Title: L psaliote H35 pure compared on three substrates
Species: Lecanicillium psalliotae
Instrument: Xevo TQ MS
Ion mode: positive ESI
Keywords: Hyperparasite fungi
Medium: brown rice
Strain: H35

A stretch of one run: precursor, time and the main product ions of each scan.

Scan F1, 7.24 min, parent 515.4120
	(255.0517, 11)
	(259.1702, 22)
	(403.2971, 12)
	(413.3297, 12)
	(433.2854, 8)
	(435.3087, 18)
	(473.3405, 8)
	(474.3485, 22)
	(474.3655, 9)
	(475.3159, 28)
	(475.3501, 26)
	(475.7099, 21)
	(476.3190, 18)
	(477.2868, 32)
	(477.3093, 11)
	(477.3393, 8)
	(481.3473, 7)
	(515.4114, 100)

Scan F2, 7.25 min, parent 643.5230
	(95.0888, 66)
	(237.1095, 50)
	(239.0848, 44)
	(243.0022, 38)
	(337.2647, 53)
	(344.2380, 65)
	(344.2588, 100)
	(345.2560, 38)
	(350.2034, 98)
	(353.2458, 37)
	(362.2674, 67)
	(491.3435, 38)
	(582.3109, 38)
	(597.4446, 47)
	(601.3207, 82)
	(618.2770, 46)
	(626.4641, 89)
	(627.3668, 35)

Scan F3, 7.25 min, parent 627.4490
	(145.0823, 6)
	(188.0668, 10)
	(188.0766, 12)
	(217.1247, 6)
	(291.2014, 11)
	(315.1969, 8)
	(317.2038, 7)
	(319.2233, 13)
	(333.1956, 10)
	(334.2159, 12)
	(335.2326, 8)
	(349.2347, 50)
	(351.2144, 6)
	(351.2605, 6)
	(353.2639, 100)
	(527.3517, 8)
	(613.4783, 11)
	(627.4555, 38)

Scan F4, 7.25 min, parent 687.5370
	(355.0766, 11)
	(406.2648, 32)
	(407.2434, 12)
	(497.3242, 10)
	(505.3467, 24)
	(517.4211, 11)
	(559.4003, 48)
	(560.3961, 27)
	(629.3383, 23)
	(630.3447, 21)
	(630.3679, 14)
	(639.4975, 100)
	(639.7745, 11)
	(640.4932, 45)
	(645.3657, 27)
	(671.4678, 16)
	(672.4870, 12)
	(685.4916, 31)

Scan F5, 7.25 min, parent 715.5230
	(220.1363, 41)
	(265.2171, 29)
	(303.2285, 37)
	(361.3112, 23)
	(381.2630, 100)
	(381.2787, 73)
	(450.1241, 46)
	(483.1049, 31)
	(513.3575, 46)
	(531.3526, 29)
	(531.3749, 21)
	(532.3858, 60)
	(552.4798, 21)
	(656.3264, 22)
	(656.3592, 31)
	(672.2822, 21)
	(697.4508, 51)
	(713.6115, 34)

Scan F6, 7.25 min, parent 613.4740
	(131.0876, 23)
	(133.1058, 38)
	(147.1172, 23)
	(151.1467, 31)
	(179.1499, 24)
	(195.1034, 29)
	(235.1349, 26)
	(277.2157, 22)
	(335.2164, 93)
	(335.2586, 35)
	(337.2854, 52)
	(373.1393, 27)
	(427.2701, 28)
	(473.3230, 72)
	(595.4333, 50)
	(597.4546, 100)
	(598.4465, 32)
	(598.4715, 68)

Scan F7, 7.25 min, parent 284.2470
	(95.0903, 66)
	(97.0665, 20)
	(138.0966, 16)
	(161.1043, 31)
	(181.1029, 23)
	(183.1269, 16)
	(187.1532, 63)
	(197.1295, 15)
	(199.1077, 16)
	(203.1081, 19)
	(225.1664, 84)
	(229.1576, 100)
	(245.1038, 39)
	(255.2121, 14)
	(263.1588, 17)
	(268.9809, 21)
	(269.1931, 19)
	(277.1972, 42)

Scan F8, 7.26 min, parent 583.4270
	(133.1027, 39)
	(144.0893, 41)
	(175.1538, 49)
	(189.1322, 29)
	(199.1342, 47)
	(232.1762, 32)
	(233.1346, 26)
	(246.2245, 66)
	(303.2054, 30)
	(325.2898, 28)
	(339.2884, 28)
	(386.2408, 39)
	(388.3325, 28)
	(420.4696, 100)
	(463.0983, 37)
	(471.2764, 100)
	(502.1217, 38)
	(566.4955, 29)

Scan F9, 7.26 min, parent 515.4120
	(69.0784, 7)
	(96.0809, 9)
	(262.2456, 10)
	(262.2600, 33)
	(294.2816, 8)
	(307.1155, 8)
	(345.3088, 7)
	(419.2369, 16)
	(429.3347, 10)
	(441.2466, 11)
	(453.1862, 9)
	(458.2959, 7)
	(459.2765, 11)
	(473.3042, 49)
	(475.3453, 8)
	(477.2963, 100)
	(478.3008, 9)
	(497.3636, 9)

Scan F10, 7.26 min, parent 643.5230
	(72.0551, 33)
	(225.1211, 39)
	(229.1403, 52)
	(267.1082, 40)
	(313.2766, 54)
	(333.2096, 46)
	(334.2107, 81)
	(335.2028, 58)
	(337.2361, 100)
	(352.2590, 49)
	(469.2960, 46)
	(469.3797, 46)
	(491.3477, 47)
	(545.3406, 44)
	(601.3640, 64)
	(604.3651, 85)
	(613.4709, 37)
	(627.4647, 46)

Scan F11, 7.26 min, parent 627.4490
	(71.0904, 5)
	(159.0967, 7)
	(170.0625, 6)
	(188.0703, 38)
	(195.0961, 9)
	(265.2554, 5)
	(292.1962, 13)
	(297.0340, 7)
	(335.2250, 8)
	(335.2841, 5)
	(349.2361, 28)
	(350.2393, 5)
	(351.1895, 6)
	(353.2661, 100)
	(507.3728, 5)
	(553.3147, 8)
	(581.4950, 8)
	(618.0023, 5)

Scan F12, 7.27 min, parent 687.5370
	(309.1000, 16)
	(321.0958, 21)
	(337.2755, 25)
	(349.2325, 15)
	(353.2226, 22)
	(409.2632, 31)
	(433.2808, 21)
	(487.1299, 27)
	(503.3736, 16)
	(505.3526, 16)
	(545.3882, 16)
	(559.4045, 100)
	(562.3381, 31)
	(588.4027, 15)
	(639.4872, 34)
	(639.5102, 24)
	(640.4920, 34)
	(669.4703, 19)

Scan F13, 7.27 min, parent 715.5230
	(140.0681, 40)
	(283.2703, 44)
	(299.0935, 40)
	(303.1547, 49)
	(319.2293, 28)
	(337.2637, 27)
	(381.2645, 67)
	(458.2009, 37)
	(507.3532, 30)
	(529.3315, 30)
	(529.3528, 100)
	(529.3976, 27)
	(583.3594, 29)
	(669.4578, 36)
	(675.4075, 28)
	(687.5190, 30)
	(696.4960, 30)
	(715.5283, 40)

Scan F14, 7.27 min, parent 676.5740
	(339.2498, 100)

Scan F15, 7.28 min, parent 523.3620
	(54.9488, 2)
	(267.1193, 1)
	(289.1519, 1)
	(314.2691, 1)
	(351.1843, 1)
	(351.2733, 1)
	(366.2568, 1)
	(436.2177, 1)
	(469.4495, 1)
	(481.3196, 1)
	(482.2892, 1)
	(483.2942, 1)
	(483.3510, 2)
	(484.3405, 1)
	(490.3943, 1)
	(504.4544, 1)
	(509.3587, 1)
	(523.3586, 100)

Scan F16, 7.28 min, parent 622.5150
	(59.0365, 6)
	(110.9742, 13)
	(196.1644, 6)
	(317.2075, 100)
	(318.2109, 10)
	(319.2185, 7)
	(319.2314, 17)
	(323.2734, 8)
	(340.2994, 6)
	(341.2736, 12)
	(342.2379, 20)
	(368.3531, 11)
	(430.9300, 9)
	(433.3266, 6)
	(580.3542, 11)
	(581.3492, 8)
	(593.5111, 14)

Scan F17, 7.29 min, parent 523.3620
	(481.3250, 1)
	(482.3264, 1)
	(483.3340, 3)
	(483.3589, 4)
	(484.3466, 3)
	(485.3323, 1)
	(485.3566, 1)
	(523.3611, 100)

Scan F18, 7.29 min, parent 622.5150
	(111.0772, 8)
	(151.1086, 4)
	(283.2551, 7)
	(291.2024, 6)
	(315.1986, 6)
	(317.2055, 100)
	(318.2186, 4)
	(319.2137, 11)
	(331.1930, 5)
	(333.2149, 5)
	(342.2261, 7)
	(342.2439, 24)
	(344.2520, 7)
	(387.1764, 6)
	(543.2297, 8)
	(579.3045, 6)
	(583.4016, 6)
	(620.5380, 4)

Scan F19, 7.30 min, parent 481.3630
	(89.0675, 2)
	(142.1221, 13)
	(174.1486, 8)
	(309.2796, 7)
	(310.2777, 2)
	(329.2404, 3)
	(341.2292, 2)
	(382.3308, 2)
	(385.2373, 4)
	(386.2317, 1)
	(440.3243, 1)
	(441.2769, 2)
	(441.3342, 4)
	(443.2568, 1)
	(443.2945, 1)
	(443.3180, 1)
	(479.3414, 1)
	(481.3647, 100)

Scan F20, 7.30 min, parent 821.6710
	(348.1835, 14)
	(523.3248, 100)
	(524.2872, 29)
	(524.3149, 19)
	(539.3231, 92)

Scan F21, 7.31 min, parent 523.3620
	(142.1516, 1)
	(313.0131, 2)
	(481.2863, 7)
	(481.3301, 10)
	(481.3542, 2)
	(482.2681, 3)
	(482.3133, 6)
	(482.3477, 4)
	(482.3670, 1)
	(483.3404, 25)
	(483.3832, 2)
	(484.3434, 10)
	(485.3219, 4)
	(485.3626, 8)
	(486.3560, 2)
	(495.2300, 1)
	(505.3387, 2)
	(523.3604, 100)

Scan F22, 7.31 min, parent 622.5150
	(231.2061, 8)
	(245.0276, 11)
	(283.2610, 24)
	(310.1895, 10)
	(315.1841, 8)
	(315.2030, 11)
	(317.2081, 100)
	(317.2310, 7)
	(327.1490, 7)
	(331.1858, 12)
	(342.2452, 27)
	(347.2238, 15)
	(368.3603, 10)
	(539.2859, 7)
	(580.3751, 9)
	(581.3549, 7)
	(620.5399, 12)

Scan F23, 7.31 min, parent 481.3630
	(74.0595, 2)
	(142.1214, 13)
	(174.1459, 4)
	(174.1567, 3)
	(309.2794, 16)
	(310.2788, 1)
	(310.2933, 1)
	(317.2314, 2)
	(329.2397, 2)
	(340.2255, 1)
	(342.3047, 1)
	(382.3296, 2)
	(397.3011, 1)
	(439.3125, 3)
	(440.3335, 1)
	(441.2946, 2)
	(443.3146, 1)
	(481.3631, 100)

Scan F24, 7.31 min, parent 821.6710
	(253.9833, 15)
	(523.3256, 98)
	(524.3308, 29)
	(539.3157, 100)
	(659.5220, 25)
	(663.4047, 13)
	(790.7520, 15)
	(806.6777, 14)
	(818.8028, 17)
	(819.5806, 33)

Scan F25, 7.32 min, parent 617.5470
	(95.0879, 33)
	(133.1006, 28)
	(135.1181, 30)
	(147.1152, 30)
	(168.1549, 46)
	(175.1459, 30)
	(177.0956, 44)
	(244.2068, 78)
	(256.1938, 39)
	(263.2307, 55)
	(281.2395, 29)
	(335.2249, 29)
	(337.2337, 51)
	(530.3840, 29)
	(578.3583, 26)
	(579.3531, 100)
	(598.4606, 62)
	(599.4965, 82)

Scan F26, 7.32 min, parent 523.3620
	(110.0994, 5)
	(192.1074, 15)
	(481.2814, 80)
	(481.3343, 66)
	(481.3643, 10)
	(482.2683, 8)
	(482.2880, 25)
	(482.3271, 7)
	(483.3055, 15)
	(483.3330, 24)
	(483.3567, 36)
	(484.1738, 5)
	(484.3410, 21)
	(485.3188, 8)
	(485.3588, 44)
	(495.3293, 11)
	(509.3509, 10)
	(523.3615, 100)

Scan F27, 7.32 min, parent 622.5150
	(283.2446, 17)
	(283.2636, 47)
	(313.3071, 12)
	(317.2097, 100)
	(342.2373, 16)
	(344.2533, 18)
	(580.3219, 14)
	(580.3636, 9)

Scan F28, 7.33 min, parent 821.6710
	(145.0293, 17)
	(509.3243, 13)
	(523.3168, 62)
	(524.3402, 15)
	(539.3122, 100)
	(539.3337, 32)
	(819.5540, 25)
	(819.5922, 19)

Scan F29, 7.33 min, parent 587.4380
	(587.4126, 100)
	(587.4778, 1)

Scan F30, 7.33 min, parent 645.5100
	(333.1964, 59)
	(333.2123, 50)
	(335.2254, 100)
	(391.2483, 28)
	(515.3718, 23)

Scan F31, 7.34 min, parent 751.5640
	(415.2089, 23)
	(415.2303, 45)
	(471.2533, 29)
	(638.9679, 31)
	(639.4904, 100)
	(735.4880, 22)

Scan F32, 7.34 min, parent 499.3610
	(389.2229, 3)
	(390.2202, 1)
	(459.3428, 2)
	(461.2926, 1)
	(499.3601, 100)

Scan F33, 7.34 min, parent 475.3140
	(199.0325, 1)
	(271.1649, 1)
	(283.2536, 3)
	(283.2643, 6)
	(306.0639, 1)
	(313.2326, 1)
	(339.2312, 1)
	(360.0537, 1)
	(393.2797, 1)
	(394.3293, 1)
	(395.2875, 1)
	(403.3371, 1)
	(405.1394, 1)
	(407.2918, 2)
	(429.1083, 1)
	(437.2632, 1)
	(459.3400, 1)
	(475.3189, 100)

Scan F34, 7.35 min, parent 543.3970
	(543.3868, 100)
	(543.4557, 1)

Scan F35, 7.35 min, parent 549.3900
	(265.2812, 26)
	(311.1267, 14)
	(311.2957, 100)
	(405.2859, 32)
	(466.9716, 15)
	(507.3383, 13)
	(508.3138, 19)
	(508.3362, 20)
	(509.3307, 16)
	(511.3334, 18)

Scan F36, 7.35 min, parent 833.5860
	(173.0043, 6)
	(281.0536, 13)
	(342.0204, 9)
	(353.2782, 6)
	(368.2451, 5)
	(407.2299, 12)
	(425.3320, 15)
	(491.3900, 14)
	(527.3195, 7)
	(557.3113, 15)
	(577.5249, 6)
	(594.2905, 10)
	(639.4264, 34)
	(655.5332, 7)
	(675.5317, 6)
	(689.4764, 6)
	(699.4934, 6)
	(833.5963, 100)

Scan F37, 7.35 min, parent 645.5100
	(81.0737, 39)
	(145.0287, 40)
	(177.0355, 100)
	(263.9761, 60)
	(332.2258, 75)
	(353.2664, 74)
	(389.2249, 47)
	(445.2348, 38)
	(508.3911, 50)
	(508.8735, 35)
	(510.2762, 38)
	(515.2360, 45)
	(523.9723, 51)
	(562.3967, 40)
	(594.8638, 37)
	(607.3456, 52)
	(643.4838, 43)
	(643.5208, 36)

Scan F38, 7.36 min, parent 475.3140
	(98.0989, 1)
	(160.0776, 1)
	(283.2635, 55)
	(284.2654, 10)
	(305.0626, 2)
	(305.2482, 1)
	(323.2452, 2)
	(379.2596, 1)
	(383.2980, 1)
	(392.3153, 1)
	(407.2848, 5)
	(421.3221, 1)
	(431.1137, 1)
	(433.3622, 2)
	(439.3707, 2)
	(443.3288, 2)
	(461.3474, 2)
	(475.3188, 100)

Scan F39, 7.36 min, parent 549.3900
	(87.0458, 3)
	(119.0885, 3)
	(156.9767, 3)
	(168.9828, 3)
	(172.1253, 3)
	(282.0933, 9)
	(283.0829, 3)
	(298.3478, 5)
	(311.2923, 100)
	(311.3214, 11)
	(312.2927, 31)
	(324.2014, 3)
	(343.1462, 5)
	(414.3387, 3)
	(445.1029, 3)
	(504.3701, 8)
	(509.3557, 3)
	(515.3527, 4)

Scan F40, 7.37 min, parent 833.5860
	(104.1031, 54)
	(119.0909, 35)
	(163.0480, 56)
	(273.0753, 35)
	(318.2833, 60)
	(339.1644, 56)
	(355.0630, 37)
	(435.0708, 40)
	(508.3775, 48)
	(561.4006, 46)
	(583.4037, 67)
	(639.4251, 100)
	(674.4462, 52)
	(674.4881, 44)
	(707.5344, 46)
	(731.5454, 46)
	(789.5319, 37)
	(814.5612, 44)

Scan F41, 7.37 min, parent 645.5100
	(87.0492, 38)
	(235.1353, 35)
	(315.1967, 67)
	(326.2923, 31)
	(335.2140, 100)
	(385.2593, 44)
	(389.2032, 31)
	(401.3531, 41)
	(441.3168, 30)
	(444.2651, 45)
	(487.3458, 38)
	(492.3222, 35)
	(572.4307, 33)
	(613.4263, 33)
	(626.5017, 38)
	(628.4839, 38)
	(640.7051, 31)
	(643.3672, 36)

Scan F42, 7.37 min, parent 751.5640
	(91.0580, 23)
	(151.1104, 34)
	(176.1455, 20)
	(177.0542, 100)
	(226.0604, 22)
	(227.1345, 26)
	(415.2315, 45)
	(429.1346, 22)
	(471.2522, 52)
	(545.1457, 22)
	(546.8272, 44)
	(597.4774, 25)
	(611.4559, 55)
	(640.5054, 22)
	(657.5043, 25)
	(693.5581, 20)
	(735.5941, 52)
	(751.5587, 28)

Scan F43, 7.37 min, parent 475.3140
	(108.0859, 4)
	(149.1304, 2)
	(150.1376, 2)
	(177.0806, 3)
	(178.0804, 13)
	(245.1239, 11)
	(283.2643, 56)
	(284.2600, 2)
	(284.2712, 8)
	(379.2913, 4)
	(397.3366, 2)
	(407.2862, 2)
	(435.2738, 6)
	(439.3620, 3)
	(457.3008, 3)
	(459.3524, 2)
	(470.1973, 2)
	(475.3174, 100)

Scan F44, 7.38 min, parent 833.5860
	(184.0779, 33)
	(255.0357, 40)
	(293.1891, 45)
	(415.0202, 100)
	(485.2094, 36)
	(491.1930, 38)
	(503.3363, 36)
	(507.3842, 33)
	(519.3344, 36)
	(535.4038, 38)
	(576.3289, 44)
	(583.3795, 51)
	(598.4307, 33)
	(612.4774, 95)
	(631.4930, 36)
	(640.4310, 65)
	(658.4707, 40)
	(831.6871, 36)

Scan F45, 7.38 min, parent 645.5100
	(87.0440, 57)
	(97.1017, 68)
	(107.0817, 52)
	(145.0963, 52)
	(147.1202, 100)
	(165.0913, 51)
	(177.0585, 65)
	(187.1153, 53)
	(277.2137, 52)
	(335.2221, 52)
	(336.2347, 79)
	(399.2768, 83)
	(400.3441, 62)
	(431.2946, 52)
	(439.3607, 72)
	(450.3062, 78)
	(547.3824, 51)
	(599.4468, 55)

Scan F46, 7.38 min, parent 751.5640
	(97.0649, 33)
	(123.1185, 23)
	(142.0211, 25)
	(145.0299, 25)
	(185.1378, 30)
	(197.1375, 22)
	(231.0923, 17)
	(375.2620, 19)
	(411.2687, 22)
	(415.2224, 100)
	(471.2420, 41)
	(496.3664, 29)
	(532.3124, 25)
	(597.4872, 40)
	(639.4946, 21)
	(716.5036, 19)
	(734.5887, 25)
	(735.6031, 67)

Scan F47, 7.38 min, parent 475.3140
	(97.1045, 3)
	(110.1038, 4)
	(118.0731, 3)
	(161.1350, 6)
	(201.1314, 3)
	(201.1512, 6)
	(219.1003, 7)
	(227.9634, 3)
	(249.1766, 3)
	(283.2612, 27)
	(284.2459, 3)
	(284.2743, 4)
	(329.1336, 3)
	(407.2855, 11)
	(419.2293, 5)
	(421.3495, 3)
	(438.3690, 4)
	(475.3193, 100)

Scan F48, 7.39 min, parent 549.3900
	(97.0983, 4)
	(135.0822, 2)
	(138.0976, 2)
	(235.1756, 3)
	(249.1298, 2)
	(254.1329, 3)
	(268.0666, 2)
	(296.2571, 3)
	(311.2949, 100)
	(312.2960, 19)
	(362.8185, 5)
	(423.2536, 2)
	(470.3983, 2)
	(509.3885, 3)
	(511.2935, 10)
	(513.3619, 2)
	(522.4142, 2)
	(528.7326, 3)

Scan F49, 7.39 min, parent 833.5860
	(125.0909, 12)
	(184.0730, 15)
	(217.1109, 13)
	(227.1259, 15)
	(281.0527, 15)
	(355.0608, 12)
	(401.2759, 27)
	(487.3477, 44)
	(489.3459, 27)
	(555.3681, 17)
	(567.2902, 14)
	(577.2938, 14)
	(596.9698, 16)
	(611.6868, 15)
	(641.4128, 23)
	(773.4135, 100)
	(817.5687, 23)
	(833.5933, 23)

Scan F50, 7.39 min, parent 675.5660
	(124.9958, 11)
	(184.0730, 100)
	(317.2074, 9)
	(322.2449, 13)
	(339.1486, 8)
	(340.2474, 8)
	(362.2266, 48)
	(391.1391, 15)
	(391.2491, 23)
	(395.2793, 42)
	(396.2761, 11)
	(467.3839, 15)
	(469.3656, 34)
	(574.3291, 8)
	(613.4660, 15)
	(620.4420, 8)
	(635.3538, 18)
	(673.5004, 16)

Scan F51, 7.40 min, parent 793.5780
	(90.0251, 24)
	(117.0290, 30)
	(145.0302, 74)
	(146.0381, 38)
	(177.0515, 100)
	(177.0662, 40)
	(207.0663, 24)
	(217.1892, 12)
	(279.1856, 20)
	(311.0892, 66)
	(313.1053, 16)
	(353.1087, 27)
	(467.3746, 18)
	(503.3314, 16)
	(554.3979, 29)
	(600.4164, 12)
	(655.3416, 16)
	(793.5825, 15)

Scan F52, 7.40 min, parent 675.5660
	(95.0826, 75)
	(153.0857, 40)
	(173.1476, 57)
	(184.0587, 37)
	(184.0762, 84)
	(207.0915, 40)
	(235.0950, 51)
	(280.2381, 75)
	(289.2192, 45)
	(339.2299, 51)
	(351.2458, 100)
	(376.3470, 43)
	(395.2958, 42)
	(507.3218, 74)
	(603.4350, 45)
	(621.3590, 60)
	(635.1157, 74)
	(673.5106, 38)

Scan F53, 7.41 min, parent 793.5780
	(77.0353, 13)
	(102.1286, 13)
	(105.0671, 39)
	(145.0255, 41)
	(145.0344, 22)
	(173.1216, 17)
	(177.0509, 100)
	(184.0743, 12)
	(245.1875, 11)
	(255.0679, 23)
	(263.2382, 17)
	(311.0876, 19)
	(444.3011, 19)
	(465.3833, 9)
	(467.3450, 15)
	(502.4138, 10)
	(617.4486, 13)
	(791.6126, 10)

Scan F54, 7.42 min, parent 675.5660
	(89.0549, 49)
	(135.0747, 33)
	(146.1056, 53)
	(151.1051, 53)
	(184.0721, 91)
	(189.0797, 40)
	(228.1203, 35)
	(275.2635, 100)
	(309.2006, 37)
	(321.2505, 42)
	(393.2453, 40)
	(395.2956, 35)
	(437.2675, 42)
	(485.3688, 49)
	(615.4911, 51)
	(656.5453, 63)
	(673.4858, 35)
	(673.5176, 35)

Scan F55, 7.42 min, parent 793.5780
	(118.0373, 41)
	(145.0296, 34)
	(163.0379, 34)
	(173.1378, 38)
	(177.0518, 79)
	(202.1265, 34)
	(224.1682, 27)
	(337.2652, 30)
	(353.0825, 30)
	(421.3367, 100)
	(445.3622, 29)
	(461.3276, 30)
	(519.3228, 59)
	(548.5383, 39)
	(573.3477, 66)
	(617.3977, 55)
	(627.4280, 57)
	(698.4429, 50)

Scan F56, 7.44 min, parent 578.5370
	(95.0921, 3)
	(133.1051, 4)
	(134.1080, 5)
	(151.1421, 4)
	(245.2293, 8)
	(262.2511, 33)
	(263.2573, 12)
	(266.2399, 5)
	(280.2629, 16)
	(298.2736, 4)
	(316.2743, 10)
	(316.2947, 11)
	(543.5003, 7)
	(544.5515, 4)
	(560.5101, 100)
	(560.7933, 5)
	(561.5119, 61)
	(562.5120, 11)

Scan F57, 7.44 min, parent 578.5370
	(149.1317, 8)
	(262.2485, 30)
	(264.2354, 10)
	(280.2582, 17)
	(281.2660, 4)
	(283.2874, 14)
	(298.2779, 39)
	(300.2927, 5)
	(316.2887, 9)
	(317.2842, 6)
	(317.2999, 4)
	(542.4902, 9)
	(542.5043, 4)
	(543.4988, 6)
	(560.5080, 100)
	(561.4703, 7)
	(561.5020, 61)
	(562.5164, 6)

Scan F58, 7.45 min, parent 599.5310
	(89.0656, 23)
	(105.0703, 45)
	(217.1978, 21)
	(223.1785, 61)
	(233.2300, 24)
	(306.2829, 57)
	(311.9373, 19)
	(315.3192, 27)
	(320.2582, 100)
	(339.3014, 20)
	(343.2488, 60)
	(380.3116, 24)
	(413.9200, 23)
	(431.3903, 25)
	(525.4388, 57)
	(544.4778, 36)
	(580.5168, 27)
	(588.1013, 28)

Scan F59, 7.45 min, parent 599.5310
	(79.0589, 67)
	(83.0865, 37)
	(95.0845, 68)
	(205.1965, 48)
	(263.2361, 51)
	(280.2679, 67)
	(306.2875, 100)
	(307.2878, 40)
	(320.2231, 38)
	(320.2739, 52)
	(324.2897, 38)
	(353.3242, 69)
	(501.4278, 74)
	(524.4630, 36)
	(543.4725, 86)
	(544.4374, 52)
	(544.5085, 53)
	(580.5324, 62)

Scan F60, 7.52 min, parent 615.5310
	(97.0965, 55)
	(113.0938, 24)
	(119.0837, 25)
	(135.1197, 47)
	(189.1586, 39)
	(311.2505, 31)
	(337.2812, 24)
	(339.2906, 50)
	(421.2969, 19)
	(477.3465, 28)
	(519.4437, 19)
	(523.4357, 29)
	(525.4682, 40)
	(597.4944, 93)
	(598.4628, 20)
	(598.4905, 35)
	(599.5010, 100)
	(600.5080, 41)
